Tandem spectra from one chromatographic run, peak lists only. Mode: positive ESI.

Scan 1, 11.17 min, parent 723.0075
612.4131  66
583.3946  79
554.3716  88
525.8542  62
525.3498  79
496.3292  86
467.3110  100
438.2881  70
409.2668  74
380.2431  64

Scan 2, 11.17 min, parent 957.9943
957.9963  100
641.4346  7
612.4160  7
583.3940  11
554.3754  10
525.3503  10
496.3302  11
467.3096  7
438.2858  7
409.2672  7

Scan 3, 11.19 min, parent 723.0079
641.4301  75
612.9149  66
612.4178  68
583.8917  70
583.3938  98
554.3725  86
525.3513  96
496.3297  100
438.2905  81
409.2665  68

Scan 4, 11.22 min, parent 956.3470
670.4565  82
641.4398  67
612.4121  100
583.3884  92
554.3724  98
525.3527  79
496.3296  79
467.3111  82
438.2881  80
175.1320  66

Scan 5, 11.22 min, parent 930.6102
930.6187  100
707.4537  4
649.4135  5
591.3740  5
533.3353  5
475.2911  6
137.1093  4
117.0905  5
115.0751  4
87.0451  5

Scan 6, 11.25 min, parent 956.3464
699.4762  75
641.4359  68
612.4149  79
583.3923  100
554.3698  83
525.3504  82
496.8342  71
496.3306  80
467.3082  85
438.2876  95

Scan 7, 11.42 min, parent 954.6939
670.4572  64
641.4360  84
612.4119  68
583.3937  75
554.3735  77
525.3521  91
496.3325  70
467.3070  88
438.2883  100
409.2657  66

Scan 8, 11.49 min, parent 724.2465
724.2464  100
612.4102  7
583.3900  8
554.8715  7
554.3721  8
525.3522  10
496.3297  10
467.3073  8
438.2889  8
409.2676  7

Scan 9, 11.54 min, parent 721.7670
641.4360  68
612.4158  77
583.3914  73
554.3727  97
525.3502  88
496.3310  69
467.3075  84
438.2875  93
435.2870  67
409.2668  100

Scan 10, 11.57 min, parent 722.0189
612.4161  77
583.3917  71
525.3506  72
496.8324  70
496.3304  100
467.3095  80
438.2894  73
415.9411  66
409.2691  90
380.2464  70

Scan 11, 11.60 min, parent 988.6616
988.6595  100
986.6625  6
986.1851  7
881.5793  7
707.4511  5
649.4136  7
533.3290  5
417.2525  6
132.1023  5
117.0916  6

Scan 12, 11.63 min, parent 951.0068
641.4369  74
612.4168  61
583.3932  54
554.3741  80
525.3497  100
496.3265  80
467.3102  74
438.2899  79
409.2682  60
117.0919  61

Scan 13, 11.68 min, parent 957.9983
957.9993  100
670.4539  6
641.4359  7
612.4144  8
583.3943  7
554.3704  8
525.3510  8
496.8344  6
496.3325  8
438.2878  7

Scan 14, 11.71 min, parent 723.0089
641.4405  74
612.4164  68
583.8975  78
583.3947  79
554.3708  100
525.3532  78
496.3347  71
467.3086  81
438.2898  79
409.2691  77

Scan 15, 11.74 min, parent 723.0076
686.4406  34
685.4365  100
612.4163  20
607.3929  15
554.3735  15
551.3298  18
525.3516  14
496.3298  18
467.3113  13
438.2889  16

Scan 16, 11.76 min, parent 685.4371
685.4363  100
553.3369  1

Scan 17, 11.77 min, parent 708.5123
665.4656  11
664.4600  36
663.4551  87
608.3953  32
607.3918  99
577.4532  17
552.3311  39
551.3307  100
496.2700  24
495.2693  80

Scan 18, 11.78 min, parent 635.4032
633.4623  6
579.4488  5
578.4498  37
577.4441  100
467.4054  14
355.2828  6
327.2514  5
299.2249  8
82.9455  9
80.9482  24

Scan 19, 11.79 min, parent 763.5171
725.2521  7
724.7504  8
724.4996  16
724.2470  20
723.9956  17
577.4437  9
102.0713  5
101.0717  100

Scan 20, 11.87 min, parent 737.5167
724.2486  100
723.9996  38
641.4290  42
612.4138  51
603.4613  45
554.3762  57
525.3494  40
467.3084  76
447.2906  45
175.1336  39

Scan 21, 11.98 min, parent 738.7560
738.7571  100
724.7378  8
724.2439  10
641.9373  6
612.4129  9
583.4003  7
525.3536  8
496.3291  10
467.3048  6
409.2649  9

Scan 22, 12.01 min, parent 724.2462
724.2460  100
685.4380  7
670.4559  4
641.4362  5
554.8736  4
554.3755  5
525.3530  5
496.3302  8
467.3087  4
438.2854  7

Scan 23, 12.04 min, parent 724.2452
724.2459  100
641.4326  7
612.4149  6
583.3931  6
554.3703  7
525.8560  5
525.3526  8
496.3279  7
467.3083  6
409.2675  5

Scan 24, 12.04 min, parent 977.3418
977.3474  100
958.3293  7
699.4764  9
641.4376  9
612.4063  8
583.3997  7
525.8530  7
525.3538  6
467.3112  7
438.7918  6

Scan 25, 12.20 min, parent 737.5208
724.4980  55
724.2509  55
583.8925  70
583.3926  94
554.8784  56
554.3734  77
525.3482  100
496.3323  57
438.2901  83
409.2699  83

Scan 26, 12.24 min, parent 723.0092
670.4533  69
641.4341  92
612.4047  76
583.3881  96
554.3728  95
525.3478  83
496.3279  82
467.3113  70
438.2879  100
409.2692  92

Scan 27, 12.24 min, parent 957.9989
957.9999  100
641.4364  6
612.4147  7
554.3713  6
525.3532  7
496.3282  7
467.3092  6
438.2914  5
409.2701  5
117.0923  5

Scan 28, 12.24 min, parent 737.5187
699.4742  75
641.9293  71
612.4178  94
583.3929  74
554.3727  69
525.3525  87
496.3361  100
467.3065  76
415.9427  68
409.2674  78

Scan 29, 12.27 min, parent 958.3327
958.3336  100
729.0079  5
670.4528  6
641.4336  6
612.4144  7
583.3932  9
525.3521  7
496.3310  6
467.3066  6
438.2870  6

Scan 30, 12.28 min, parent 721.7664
612.4129  95
583.3928  72
554.3775  74
525.3530  78
496.3288  58
467.3063  78
438.2864  100
435.2838  68
409.2703  89
380.2470  59

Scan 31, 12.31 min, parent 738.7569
738.7574  100
612.4109  5
605.4704  10
583.3951  6
554.3700  7
525.3535  8
496.3334  7
438.2876  7
409.2660  5
351.2247  5

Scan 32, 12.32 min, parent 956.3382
670.4573  68
641.4448  82
612.4162  63
583.3925  93
554.3765  58
525.3493  70
496.3324  62
467.8131  61
467.3105  100
409.2700  56

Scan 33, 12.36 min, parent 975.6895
670.4568  61
612.9133  58
612.4159  55
583.3932  57
554.3689  97
525.3550  84
496.3262  78
467.3094  85
438.2856  100
117.0908  63

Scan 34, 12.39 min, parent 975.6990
641.9339  63
641.4366  100
612.4163  81
583.8957  66
583.3938  81
554.3726  71
525.3505  84
496.3317  71
438.2826  78
175.1347  57

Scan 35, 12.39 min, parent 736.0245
612.4073  59
554.8770  62
554.3665  65
525.3511  65
496.3280  100
473.9839  90
467.3105  55
454.9680  61
409.2679  75
380.2457  67

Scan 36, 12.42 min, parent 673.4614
669.9402  3
607.4806  8
606.4780  34
605.4750  100
517.4275  6
495.4421  10
355.2823  6
349.2354  3
327.2539  5

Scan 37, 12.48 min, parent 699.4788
633.5020  10
632.4992  45
631.4923  100
543.4263  4
521.4533  11
383.3183  5
349.2380  8
95.0873  5

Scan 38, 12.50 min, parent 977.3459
977.3466  100
699.4818  6
612.9185  6
612.4139  6
583.3944  6
554.3716  6
525.8577  6
525.3525  8
496.3291  6
438.2905  6

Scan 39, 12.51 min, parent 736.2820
670.4587  66
583.8925  65
583.3974  74
554.3755  79
525.3516  84
473.9828  71
467.3093  68
438.2875  75
409.2675  100
380.2477  85

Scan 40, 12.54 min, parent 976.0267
670.4537  75
641.4371  88
612.4169  100
583.3976  100
554.3701  75
525.3458  96
496.3307  99
467.3103  68
438.2816  69
175.1338  66

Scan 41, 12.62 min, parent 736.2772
641.4301  53
612.4139  79
583.3932  82
554.3729  49
525.3536  64
496.3292  69
467.3096  53
438.2865  69
409.2660  100
380.2483  51

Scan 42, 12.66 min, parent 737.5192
641.4387  69
612.9158  77
612.4134  83
583.8938  67
583.3906  76
554.3736  77
525.3499  76
496.3296  100
438.2883  80
409.2675  82

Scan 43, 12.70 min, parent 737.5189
641.4367  53
612.4102  88
583.3943  73
554.3729  100
525.8525  79
525.3519  96
496.3322  68
467.3107  87
438.2872  51
409.2656  95

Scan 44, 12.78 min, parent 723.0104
699.4713  36
685.4434  100
554.3683  42
496.3283  74
467.2999  45
454.9704  35
438.7864  37
244.1630  38
175.1334  35
117.0936  34

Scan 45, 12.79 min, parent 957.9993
957.9956  100
911.6328  4
670.4573  4
641.4341  5
583.4070  5
554.3808  6
496.3342  5
467.3077  5
313.1979  5
99.0832  4

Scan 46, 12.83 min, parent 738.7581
738.7584  100
641.4360  4
612.4186  6
583.4000  6
554.3724  5
525.8555  4
525.3502  6
496.3318  5
467.3094  4
380.2474  4

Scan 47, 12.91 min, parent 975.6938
670.4521  79
641.4350  79
612.4095  74
583.8903  68
554.3730  88
525.3538  92
496.3304  84
467.3077  100
438.2844  83
409.2683  79

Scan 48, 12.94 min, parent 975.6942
641.4347  87
612.9176  71
612.4144  93
583.3914  95
554.3726  94
525.3502  72
496.3307  86
467.3089  100
438.2869  78
409.2676  69

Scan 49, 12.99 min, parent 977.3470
977.3440  100
670.4584  6
641.4333  6
612.4167  7
583.3886  7
554.3725  6
525.3534  8
496.3278  6
467.3093  6
438.2871  6

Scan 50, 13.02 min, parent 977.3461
977.3452  100
641.4364  5
612.4099  4
583.3953  7
554.8760  5
554.3742  7
525.3502  8
496.3302  6
467.3080  5
438.2877  7

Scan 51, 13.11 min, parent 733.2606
583.3939  69
554.8754  59
554.3738  73
525.3504  79
496.3320  75
467.3083  86
438.2854  90
435.2882  74
409.2697  100
380.2479  60

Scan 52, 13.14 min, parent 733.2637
612.4183  89
554.3743  94
525.8482  82
525.3531  98
473.9785  79
467.3064  82
454.9698  80
438.2876  100
409.2669  100
380.2491  93

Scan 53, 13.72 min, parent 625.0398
623.0319  18
622.0290  100
558.0167  4
540.0062  10
477.9900  4

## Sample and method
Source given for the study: food metagenome
Acquired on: maXis
Study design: A broad survey of food and beverage samples (plant, animal, fungal, complex foods and drinks) profiled by untargeted LC-MS/MS after a standard ethanol extraction. The design is a reference catalogue of many food types rather than a controlled intervention.
Material: beverage
Food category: beverage_nonalcoholic
Method: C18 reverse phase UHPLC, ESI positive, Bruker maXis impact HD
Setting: liquid
Extract: ethanol-water (9:1)
Project: GFOP - Food - Beverage - Data set 1
